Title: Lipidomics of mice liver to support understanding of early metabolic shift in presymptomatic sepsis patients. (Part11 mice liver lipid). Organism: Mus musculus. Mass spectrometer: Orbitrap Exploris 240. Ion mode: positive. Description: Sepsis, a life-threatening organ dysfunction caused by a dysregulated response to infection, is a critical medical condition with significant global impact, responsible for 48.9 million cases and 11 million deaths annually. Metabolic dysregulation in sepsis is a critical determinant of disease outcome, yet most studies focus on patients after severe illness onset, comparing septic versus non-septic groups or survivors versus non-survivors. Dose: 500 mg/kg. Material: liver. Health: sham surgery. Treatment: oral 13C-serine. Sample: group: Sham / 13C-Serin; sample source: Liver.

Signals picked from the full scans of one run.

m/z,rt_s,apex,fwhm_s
919.759,936,7.7e5,9
939.684,936,6.1e5,9
923.711,936,5.7e5,9
960.802,936,2.1e5,10
1441.423,936,1.8e5,3
899.710,938,8.8e5,9
915.684,938,7.2e5,7
950.817,938,6.3e5,7
922.784,938,3.8e5,5
1102.302,938,1.7e5,5
972.801,939,1.2e6,5
986.817,939,1.1e6,5
1203.335,939,3.8e5,4
1202.335,939,3.1e5,4
985.794,939,1.9e5,4
1454.007,939,1.5e5,5
1471.037,940,1.1e6,5
1475.991,940,3.4e5,5
1445.021,940,2.0e5,7
856.734,940,1.9e5,5
1036.832,940,1.4e5,5
936.780,941,9.8e5,3
885.673,941,8.3e5,5
994.786,941,6.7e5,5
922.768,941,4.7e5,3
999.743,941,3.7e5,6
901.647,941,3.7e5,5
1050.849,941,2.2e5,6
968.769,942,5.0e5,4
1015.714,942,4.5e5,5
908.748,942,4.2e5,5
989.699,942,3.1e5,4
973.727,942,2.9e5,4
1024.831,942,2.2e5,4
740.676,942,2.8e5,8
745.628,942,1.7e5,7
952.274,944,1.3e6,4
1305.441,944,2.1e5,3
1304.439,944,1.5e5,3
823.678,946,2.2e5,5
792.707,946,1.7e5,12
976.833,947,1.5e6,5
948.801,947,8.4e5,5
962.817,947,6.9e5,5
818.723,947,3.2e5,9
874.784,947,1.6e5,9
997.804,948,2.0e5,5
1017.731,948,1.8e5,5
1001.758,948,1.5e5,5
844.739,949,1.1e6,7
849.694,949,6.6e5,6
900.800,949,5.5e5,9
865.669,949,4.5e5,7
886.787,949,2.4e5,7
637.018,949,2.2e5,5
970.786,949,8.7e5,5
991.716,949,5.5e5,5
975.741,949,5.4e5,5
965.700,949,3.7e5,5
949.728,949,3.4e5,5
1026.848,949,2.7e5,5
1000.831,949,2.5e5,5
998.814,949,2.0e5,6
1012.833,949,1.5e5,5
944.770,950,5.6e5,5
891.684,951,1.4e6,6
912.801,951,6.8e5,7
1276.353,951,2.6e5,4
278.893,952,2.4e5,157
989.283,952,1.2e6,4
743.544,952,1.7e5,14
716.437,953,1.6e5,385
937.799,954,1.8e5,5
741.652,954,3.4e5,6
804.489,954,2.2e5,408
1176.321,954,1.9e5,4
777.574,954,1.9e5,8
759.232,954,1.8e5,4
836.957,954,1.5e5,11
690.501,954,1.5e5,7
754.692,954,1.4e5,10
683.601,955,1.3e6,9
203.086,955,3.0e5,5
770.706,955,2.4e5,11
1380.458,955,2.1e5,3
833.739,955,1.7e5,5
753.061,955,1.6e5,19
856.305,955,1.5e5,5
810.755,955,1.5e5,9
974.816,955,1.4e6,5
988.833,955,1.2e6,5
962.817,955,1.1e6,4
726.643,955,3.6e5,7
782.082,955,2.6e5,9
961.798,955,1.5e5,7
798.263,955,1.5e5,12
1379.459,955,1.5e5,3
987.813,955,1.4e5,3
1018.736,955,1.4e5,4
730.664,956,4.2e5,7
495.428,956,2.7e5,3
1028.862,956,2.1e5,5
662.497,956,1.8e5,10
701.858,956,1.6e5,6
789.576,956,1.6e5,9
972.801,957,4.8e5,6
996.801,957,2.0e5,5
750.556,957,1.8e5,13
716.522,957,1.5e5,12
978.763,957,2.0e5,9
832.738,957,1.5e5,6
858.754,958,2.2e5,5
806.721,959,1.6e5,9
1026.293,960,1.2e6,4
884.769,960,2.1e5,5
1350.374,962,2.0e5,3
952.832,963,1.4e6,4
917.700,963,1.3e6,4
964.833,963,9.1e5,5
950.815,963,8.6e5,5
938.817,963,6.2e5,4
768.708,963,4.7e5,9
824.770,963,2.9e5,9
789.637,965,1.5e5,6
820.738,966,6.2e5,8
876.797,966,3.5e5,9
825.695,966,3.4e5,7
867.684,967,1.0e6,4
888.801,967,6.5e5,5
721.579,967,4.3e5,298
900.280,967,2.7e5,3
794.723,967,2.5e5,8
841.668,967,1.9e5,6
974.816,967,3.2e5,4
1063.303,968,8.0e5,5
682.179,968,1.7e5,9
733.547,968,1.6e5,6
752.562,969,2.4e5,34
848.516,969,1.9e5,385
760.550,969,1.5e5,7
759.672,969,1.4e5,4
202.078,969,1.4e6,6
913.797,969,3.0e5,4
852.779,969,2.3e5,5
720.873,969,2.0e5,11
269.226,969,1.8e5,7
811.103,969,1.7e5,8
672.491,969,1.4e5,14
912.795,969,1.4e5,6
939.813,970,4.2e5,4
971.735,970,3.3e5,7
203.086,970,2.7e5,5
968.860,970,2.3e5,5
764.573,970,1.7e5,33
897.665,970,1.5e5,23
666.001,970,1.5e5,11
695.021,970,1.5e5,29
714.618,971,7.3e5,5
735.548,971,6.2e5,5
990.848,971,3.3e5,6
623.805,971,1.8e5,3
978.848,971,1.1e6,5
964.832,971,4.0e5,5
719.574,971,3.2e5,4
927.741,972,1.3e6,5
943.716,972,1.1e6,5
953.758,972,1.0e6,6
1004.864,972,7.9e5,6
969.731,972,7.5e5,6
782.723,972,4.1e5,9
976.831,972,3.5e5,7
808.739,972,1.8e5,9
838.786,973,2.8e5,9
1425.392,973,2.4e5,3
787.678,973,2.4e5,6
975.819,973,2.3e5,11
979.772,973,1.9e5,12
1424.391,973,1.7e5,3
995.745,973,1.7e5,12
1100.312,975,6.6e5,3
936.791,975,3.1e5,3
685.533,975,1.7e5,3
860.770,976,3.2e5,5
865.726,976,1.7e5,5
886.786,977,2.6e5,5
891.741,977,1.5e5,5
955.768,977,2.4e5,15
929.757,979,7.4e5,6
945.731,979,5.2e5,5
919.716,979,4.3e5,5
940.831,979,2.2e5,5
924.801,980,1.1e6,6
898.785,980,1.0e6,5
903.742,980,6.6e5,5
966.848,980,2.4e5,7
980.864,981,5.1e5,7
1137.821,981,1.2e6,3
1137.320,981,5.3e5,3
913.893,981,2.5e5,3
899.876,981,2.1e5,4
